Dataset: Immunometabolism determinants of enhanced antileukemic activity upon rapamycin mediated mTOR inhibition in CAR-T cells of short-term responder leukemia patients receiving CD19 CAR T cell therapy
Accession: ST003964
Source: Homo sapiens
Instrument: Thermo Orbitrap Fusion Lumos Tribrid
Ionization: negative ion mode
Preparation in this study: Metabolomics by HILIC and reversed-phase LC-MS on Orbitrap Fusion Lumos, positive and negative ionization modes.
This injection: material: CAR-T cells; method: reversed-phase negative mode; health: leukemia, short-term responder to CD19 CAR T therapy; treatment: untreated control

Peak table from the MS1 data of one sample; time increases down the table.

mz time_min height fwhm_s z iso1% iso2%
285.2070 14.08 6.9e5 6 - - -
568.2656 14.08 3.7e5 3 - - -
613.0300 14.08 3.1e5 42 - - -
529.0671 14.08 2.4e5 31 - - -
414.9828 14.08 2.3e5 9 - - -
577.0494 14.08 2.1e5 16 - - -
746.5549 14.08 2.0e5 3 - - -
143.0713 14.08 1.8e5 3 - - -
299.2229 14.09 2.9e5 3 - - -
609.0377 14.11 2.8e5 8 - - -
472.9853 14.11 1.8e5 7 - - -
697.0478 14.12 2.5e5 12 - - -
559.0014 14.12 3.5e5 63 - - -
593.0240 14.12 3.2e5 51 - - -
504.9921 14.12 2.6e5 54 - - -
617.0038 14.12 2.3e5 14 - - -
389.0225 14.12 1.9e5 6 - - -
584.9976 14.13 2.6e5 31 - - -
715.0387 14.13 2.4e5 14 - - -
118.9269 14.14 3.6e5 83 - - -
719.5348 14.14 3.0e5 67 - - -
550.9950 14.14 2.9e5 60 - - -
631.0201 14.14 2.5e5 25 - - -
611.0136 14.14 2.4e5 21 - - -
541.0495 14.14 2.1e5 12 - - -
340.9851 14.14 2.0e5 38 - - -
194.9882 14.14 2.0e5 6 - - -
459.0462 14.14 1.8e5 9 - - -
218.9884 14.14 1.7e5 3 - - -
641.0243 14.15 2.7e5 16 - - -
132.9916 14.15 1.7e5 7 - - -
540.9919 14.17 2.5e5 29 - - -
383.2802 14.18 4.9e5 7 - - -
711.0276 14.18 2.6e5 32 - - -
269.2121 14.18 2.5e5 24 - - -
637.0108 14.18 2.4e5 40 - - -
552.9916 14.18 1.8e5 6 - - -
579.0075 14.19 3.7e5 46 - - -
536.9984 14.19 2.6e5 57 - - -
663.0261 14.19 2.2e5 5 - - -
701.0234 14.19 2.0e5 5 - - -
591.0079 14.20 2.7e5 35 - - -
484.9857 14.20 2.3e5 16 - - -
746.5560 14.20 2.3e5 42 - - -
579.0646 14.20 1.9e5 4 - - -
194.9058 14.20 1.7e5 5 - - -
288.9410 14.22 7.4e5 5 - - -
603.0275 14.22 3.0e5 29 - - -
553.0494 14.22 2.0e5 4 - - -
290.9382 14.23 2.7e5 3 - - -
270.9812 14.24 1.8e5 8 - - -
265.0102 14.24 1.8e5 4 - - -
748.5690 14.25 5.4e5 78 - - -
776.5446 14.25 4.8e5 87 - - -
508.9853 14.25 2.0e5 10 - - -
569.1710 14.25 2.0e5 2 - - -
729.0541 14.25 1.9e5 5 - - -
414.9829 14.25 1.8e5 8 - - -
223.0284 14.26 4.8e5 12 - - -
832.5987 14.26 3.0e5 76 - - -
631.0406 14.26 2.8e5 38 - - -
669.0176 14.26 2.6e5 11 - - -
743.0333 14.26 2.3e5 32 - - -
802.5600 14.27 3.4e5 91 - - -
572.9979 14.27 2.8e5 55 - - -
364.9857 14.27 1.8e5 9 - - -
421.0297 14.27 1.7e5 5 - - -
297.1531 14.28 6.6e5 34 - - -
355.2855 14.28 3.9e5 6 - - -
245.0032 14.28 1.9e5 5 - - -
645.0363 14.28 1.9e5 6 - - -
176.9978 14.28 1.7e5 5 - - -
629.0613 14.28 1.7e5 6 - - -
243.0058 14.28 1.6e5 3 - - -
552.2735 14.29 3.4e5 3 - - -
235.9262 14.29 2.2e5 8 - - -
391.1974 14.29 1.8e5 6 - - -
146.9386 14.30 3.2e5 65 - - -
643.0195 14.30 2.4e5 5 - - -
593.0042 14.30 2.1e5 6 - - -
441.0363 14.30 2.1e5 10 - - -
625.0303 14.30 2.0e5 8 - - -
623.0143 14.30 2.0e5 5 - - -
621.0374 14.30 1.9e5 28 - - -
603.0081 14.30 1.9e5 13 - - -
118.9264 14.32 3.2e5 5 - - -
745.5537 14.33 4.8e5 98 - - -
194.9883 14.33 1.8e5 2 - - -
241.1082 14.33 1.7e5 13 - - -
673.0301 14.33 1.7e5 4 - - -
657.0562 14.33 1.6e5 3 - - -
266.1512 14.34 1.9e5 15 - - -
687.5447 14.34 1.8e5 10 - - -
846.5859 14.35 1.7e5 5 - - -
328.9039 14.35 1.6e5 5 - - -
502.2941 14.36 4.9e5 4 - - -
777.5479 14.36 2.4e5 62 - - -
647.0509 14.36 2.2e5 4 - - -
697.0484 14.36 2.1e5 4 - - -
148.9188 14.36 2.0e5 48 - - -
518.9888 14.36 1.8e5 6 - - -
562.9947 14.36 1.7e5 6 - - -
587.0345 14.36 1.7e5 11 - - -
373.1865 14.36 1.7e5 4 - - -
297.2436 14.37 5.3e5 6 - - -
856.6046 14.37 2.0e5 37 - - -
371.2802 14.38 4.5e5 8 - - -
118.9267 14.38 3.1e5 6 - - -
353.2698 14.38 2.8e5 17 - - -
383.2802 14.38 1.7e5 4 - - -
186.9989 14.38 1.6e5 5 - - -
588.3312 14.40 2.6e5 5 - - -
504.9921 14.40 2.1e5 3 - - -
528.3094 14.40 1.8e5 5 - - -
412.9865 14.40 1.6e5 4 - - -
130.9925 14.41 2.0e5 5 - - -
679.0567 14.43 1.6e5 6 - - -
315.1450 14.43 1.5e5 4 - - -
423.0276 14.44 1.8e5 9 - - -
635.0152 14.45 2.4e5 14 - - -
132.9916 14.45 2.0e5 17 - - -
537.0372 14.45 1.7e5 6 - - -
593.0043 14.45 1.6e5 5 - - -
495.0459 14.45 1.5e5 3 - - -
341.2697 14.47 4.1e5 5 - - -
853.5789 14.47 2.5e5 75 - - -
627.0277 14.47 2.3e5 23 - - -
391.1974 14.47 1.8e5 10 - - -
653.0439 14.47 1.5e5 4 - - -
828.5745 14.48 3.0e5 83 - - -
311.2230 14.48 2.8e5 8 - - -
581.0045 14.48 2.3e5 62 - - -
192.9894 14.48 2.0e5 11 - - -
271.1186 14.48 1.7e5 7 - - -
484.9862 14.48 1.5e5 10 - - -
129.9363 14.49 3.0e5 58 - - -
518.9891 14.49 2.0e5 6 - - -
803.5634 14.49 1.8e5 12 - - -
707.0516 14.49 1.6e5 5 - - -
565.0303 14.50 1.7e5 3 - - -
118.9266 14.52 3.1e5 7 - - -
697.0475 14.52 2.2e5 12 - - -
416.3385 14.53 2.4e5 2 - - -
102.9336 14.53 1.6e5 9 - - -
852.5753 14.54 4.3e5 108 - - -
411.3120 14.54 2.0e5 11 - - -
329.1607 14.54 1.4e5 3 - - -
502.2941 14.55 2.8e5 3 - - -
194.9058 14.55 1.8e5 25 - - -
687.5447 14.55 1.8e5 4 - - -
315.2543 14.55 1.7e5 2 - - -
537.0375 14.55 1.5e5 3 - - -
132.8678 14.55 1.4e5 7 - - -
639.0280 14.56 2.2e5 7 - - -
282.9812 14.56 1.7e5 16 - - -
395.0330 14.56 1.5e5 5 - - -
421.0297 14.57 1.7e5 20 - - -
192.9288 14.58 7.0e5 109 - - -
165.0409 14.58 6.1e5 4 - - -
146.9233 14.58 4.7e5 105 - - -
173.9262 14.58 3.3e5 58 - - -
597.0553 14.58 2.2e5 54 - - -
603.0083 14.58 2.1e5 7 - - -
669.0172 14.58 1.8e5 4 - - -
197.0031 14.58 1.8e5 17 - - -
424.9867 14.59 2.3e5 27 - - -
178.9934 14.59 1.5e5 5 - - -
369.3009 14.62 2.2e5 7 - - -
757.0472 14.62 1.9e5 5 - - -
506.9892 14.62 1.7e5 5 - - -
733.0312 14.62 1.5e5 5 - - -
667.0216 14.63 1.6e5 5 - - -
299.1500 14.64 1.8e5 14 - - -
299.2593 14.65 5.2e5 8 - - -
422.9902 14.65 2.0e5 16 - - -
373.1453 14.66 1.9e5 11 - - -
389.0227 14.66 1.9e5 29 - - -
631.0205 14.66 1.6e5 6 - - -
395.0330 14.66 1.5e5 4 - - -
766.5391 14.66 1.5e5 3 - - -
223.0198 14.67 1.8e5 5 - - -
854.5899 14.68 3.6e5 95 1 58 -
711.0274 14.68 2.2e5 9 - - -
266.1512 14.68 1.7e5 20 - - -
687.5447 14.68 1.5e5 8 - - -
569.0043 14.68 1.4e5 6 - - -
367.2853 14.69 7.0e5 5 - - -
826.5602 14.69 3.9e5 90 1 51 -
870.5861 14.69 2.3e5 48 - - -
528.9924 14.69 1.7e5 8 - - -
285.1260 14.70 2.8e5 24 - - -
311.2230 14.71 2.5e5 6 - - -
581.0444 14.71 1.7e5 3 - - -
403.1976 14.71 1.5e5 9 - - -
118.9267 14.72 3.4e5 5 - - -
475.0398 14.72 1.6e5 3 - - -
355.2854 14.73 2.6e5 19 - - -
102.9336 14.73 1.6e5 20 - - -
725.0422 14.74 1.9e5 3 - - -
243.0059 14.74 1.9e5 23 - - -
589.0115 14.74 1.8e5 4 - - -
637.0109 14.74 1.8e5 12 - - -
391.1974 14.74 1.7e5 13 - - -
306.9826 14.74 1.7e5 10 - - -
297.2436 14.75 3.5e5 11 - - -
118.9263 14.75 3.2e5 4 - - -
657.0180 14.75 1.5e5 6 - - -
560.9983 14.75 1.5e5 3 - - -
516.9924 14.76 1.9e5 14 - - -
315.2543 14.76 1.7e5 4 - - -
374.0138 14.76 1.5e5 5 - - -
493.0493 14.78 2.1e5 7 - - -
343.1401 14.79 2.5e5 73 - - -
223.0198 14.79 2.0e5 7 - - -
422.9901 14.79 2.0e5 5 - - -
192.9894 14.79 1.9e5 15 - - -
448.9866 14.79 1.5e5 7 - - -
373.1867 14.80 1.7e5 13 - - -
257.1758 14.81 1.8e5 4 - - -
639.0276 14.81 1.7e5 5 - - -
478.2940 14.82 2.1e5 5 - - -
855.5940 14.82 1.8e5 7 - - -
518.9894 14.82 1.5e5 6 - - -
187.0976 14.83 2.0e5 27 - - -
593.0247 14.83 1.8e5 4 - - -
603.0083 14.83 1.6e5 5 - - -
770.5701 14.83 1.9e5 50 - - -
233.0042 14.83 1.6e5 10 - - -
257.1394 14.83 1.4e5 4 - - -
194.9243 14.84 2.7e5 88 - - -
154.9926 14.84 1.5e5 6 - - -
118.9266 14.85 3.1e5 8 - - -
199.0976 14.85 1.9e5 15 - - -
537.0380 14.85 1.5e5 4 - - -
253.0103 14.85 1.4e5 3 - - -
333.1556 14.86 1.8e5 16 - - -
329.1607 14.88 1.8e5 22 - - -
647.0517 14.88 1.7e5 6 - - -
571.0405 14.88 1.7e5 4 - - -
171.0074 14.88 1.5e5 3 - - -
425.3277 14.89 4.6e5 9 - - -
381.3011 14.89 2.2e5 4 - - -
173.0819 14.89 2.0e5 40 - - -
155.0714 14.89 1.3e5 3 - - -
846.5861 14.90 3.9e5 46 1 50 -
164.9968 14.90 1.8e5 9 - - -
421.0297 14.90 1.8e5 11 - - -
395.0332 14.90 1.7e5 13 - - -
403.1975 14.90 1.7e5 6 - - -
573.0373 14.90 1.7e5 5 - - -
299.1500 14.90 1.5e5 3 - - -
581.0444 14.90 1.5e5 7 - - -
194.9058 14.90 1.4e5 8 - - -
560.9982 14.91 1.7e5 6 - - -
575.0345 14.91 1.5e5 11 - - -
729.0174 14.91 1.5e5 5 - - -
118.9267 14.93 3.5e5 7 - - -
599.0144 14.93 2.0e5 5 - - -
637.0108 14.93 2.0e5 7 - - -
613.0308 14.93 1.8e5 4 - - -
255.0259 14.93 1.7e5 7 - - -
613.0118 14.93 1.6e5 4 - - -
309.0162 14.93 1.5e5 3 - - -
239.0597 14.94 4.2e5 9 - - -
315.1451 14.94 1.7e5 15 - - -
242.1762 14.94 1.5e5 4 - - -
223.0284 14.94 6.9e5 9 - - -
297.0472 14.94 2.3e5 7 - - -
388.9861 14.94 1.6e5 15 - - -
185.0819 14.94 1.5e5 4 - - -
541.0505 14.94 1.5e5 3 - - -
328.9859 14.95 1.9e5 11 - - -
309.1458 14.95 1.9e5 3 - - -
575.0532 14.95 1.7e5 8 - - -
553.0310 14.96 1.8e5 9 - - -
389.0228 14.96 1.8e5 12 - - -
551.0148 14.97 1.6e5 2 - - -
341.2697 14.98 2.0e5 3 - - -
605.0044 14.98 1.9e5 16 - - -
397.3324 15.00 3.8e5 6 - - -
345.1555 15.00 1.9e5 48 - - -
599.0349 15.00 1.6e5 12 - - -
118.9268 15.02 3.1e5 8 - - -
313.2386 15.02 1.7e5 5 - - -
373.1865 15.02 1.6e5 5 - - -
327.0254 15.02 1.5e5 4 - - -
251.0958 15.03 2.3e5 20 - - -
581.0443 15.04 1.5e5 3 - - -
744.5551 15.05 6.3e5 79 - - -
413.3276 15.05 6.2e5 6 - - -
367.1976 15.05 3.9e5 39 - - -
333.1557 15.05 1.9e5 8 - - -
395.0329 15.05 1.8e5 7 - - -
538.9958 15.05 1.7e5 8 - - -
521.0433 15.05 1.5e5 3 - - -
599.0146 15.06 2.0e5 3 - - -
315.1451 15.06 1.8e5 7 - - -
697.0471 15.06 1.7e5 22 - - -
388.9861 15.06 1.6e5 3 - - -
395.3166 15.08 2.9e5 13 - - -
187.0612 15.08 1.5e5 4 - - -
495.4420 15.09 5.2e5 11 - - -
603.0086 15.09 2.2e5 12 - - -
627.0285 15.09 2.0e5 13 - - -
482.9898 15.10 1.9e5 14 - - -
525.0557 15.10 1.5e5 13 - - -
271.2277 15.12 6.1e5 4 - - -
591.0275 15.12 2.3e5 28 - - -
701.0228 15.12 1.9e5 3 - - -
412.9870 15.12 1.8e5 29 - - -
383.3166 15.14 4.8e5 5 - - -
129.9364 15.14 1.9e5 4 - - -
423.0273 15.14 1.8e5 11 - - -
313.2388 15.14 1.6e5 4 - - -
625.0124 15.14 1.6e5 3 - - -
329.1608 15.15 1.8e5 8 - - -
453.3587 15.16 2.3e5 3 - - -
545.0430 15.16 1.9e5 5 - - -
639.0283 15.16 1.9e5 11 - - -
414.9841 15.16 1.6e5 9 - - -
118.9267 15.17 3.1e5 3 - - -
528.9927 15.17 1.8e5 7 - - -
306.9825 15.17 1.6e5 14 - - -
649.0316 15.18 1.6e5 4 - - -
540.9924 15.18 1.6e5 5 - - -
239.0597 15.19 6.9e5 6 - - -
518.9894 15.19 2.0e5 7 - - -
273.0978 15.19 1.5e5 5 - - -
262.9760 15.20 4.4e5 36 - - -
375.0261 15.20 2.0e5 40 - - -
725.0419 15.20 1.9e5 11 - - -
149.0096 15.21 2.9e5 8 - - -
224.9972 15.21 1.9e5 4 - - -
341.0226 15.21 1.6e5 8 - - -
118.9259 15.22 3.1e5 5 - - -
391.1974 15.22 1.9e5 24 - - -
154.9926 15.22 1.8e5 3 - - -
164.9969 15.23 2.1e5 15 - - -
266.1512 15.23 2.0e5 6 - - -
313.0787 15.23 1.9e5 5 - - -
165.0409 15.24 7.3e5 7 - - -
729.1781 15.24 4.5e5 7 1 63 46
526.9959 15.24 1.9e5 8 - - -
605.0047 15.24 1.9e5 10 - - -
637.0110 15.24 1.8e5 14 - - -
355.2855 15.27 2.2e5 3 - - -
243.1601 15.30 2.4e5 77 - - -
241.1082 15.30 2.3e5 51 - - -
275.0124 15.30 2.0e5 12 - - -
531.0467 15.30 1.9e5 11 - - -
333.1556 15.30 1.8e5 5 - - -
591.0089 15.30 1.7e5 8 - - -
518.9894 15.31 2.0e5 9 - - -
525.0557 15.31 1.9e5 13 - - -
330.9824 15.31 1.8e5 8 - - -
657.0188 15.31 1.8e5 4 - - -
208.9844 15.31 1.7e5 7 - - -
409.3326 15.32 5.1e5 6 - - -
609.0386 15.32 2.4e5 15 - - -
271.1186 15.32 2.0e5 54 - - -
322.2140 15.32 1.7e5 4 - - -
411.3484 15.33 2.3e5 5 - - -
593.0054 15.33 2.1e5 7 - - -
669.0172 15.33 2.1e5 15 - - -
541.0503 15.33 1.9e5 11 - - -
460.9869 15.33 1.9e5 4 - - -
397.3324 15.35 3.3e5 12 - - -
775.0377 15.35 2.4e5 6 - - -
725.0416 15.38 2.8e5 12 - - -
591.0274 15.38 2.4e5 15 - - -
571.0020 15.38 2.3e5 19 - - -
294.1826 15.39 4.7e5 59 - - -
575.0530 15.39 2.2e5 5 - - -
257.1030 15.39 2.0e5 58 - - -
679.0562 15.39 2.0e5 5 - - -
239.0597 15.40 4.4e5 9 - - -
164.9969 15.40 2.7e5 21 - - -
506.9895 15.40 2.4e5 6 - - -
613.0304 15.40 2.3e5 7 - - -
528.9929 15.40 2.2e5 3 - - -
423.0274 15.40 2.2e5 21 - - -
345.1554 15.40 2.1e5 10 - - -
553.0312 15.40 2.0e5 11 - - -
327.0253 15.40 1.9e5 2 - - -
166.9935 15.41 3.2e5 164 - - -
243.0061 15.41 2.3e5 31 - - -
545.0432 15.41 2.0e5 9 - - -
142.9926 15.41 1.8e5 3 - - -
223.0284 15.42 7.1e5 12 - - -
313.0788 15.42 2.5e5 6 - - -
297.0473 15.42 2.0e5 4 - - -
224.9978 15.43 2.1e5 13 - - -
317.1607 15.43 2.1e5 76 - - -
199.0976 15.43 2.1e5 6 - - -
475.0398 15.43 1.7e5 4 - - -
581.0445 15.44 2.3e5 6 - - -
697.0470 15.45 2.8e5 29 - - -
647.0510 15.45 2.6e5 31 - - -
579.0081 15.45 2.3e5 4 - - -
625.0120 15.45 2.0e5 9 - - -
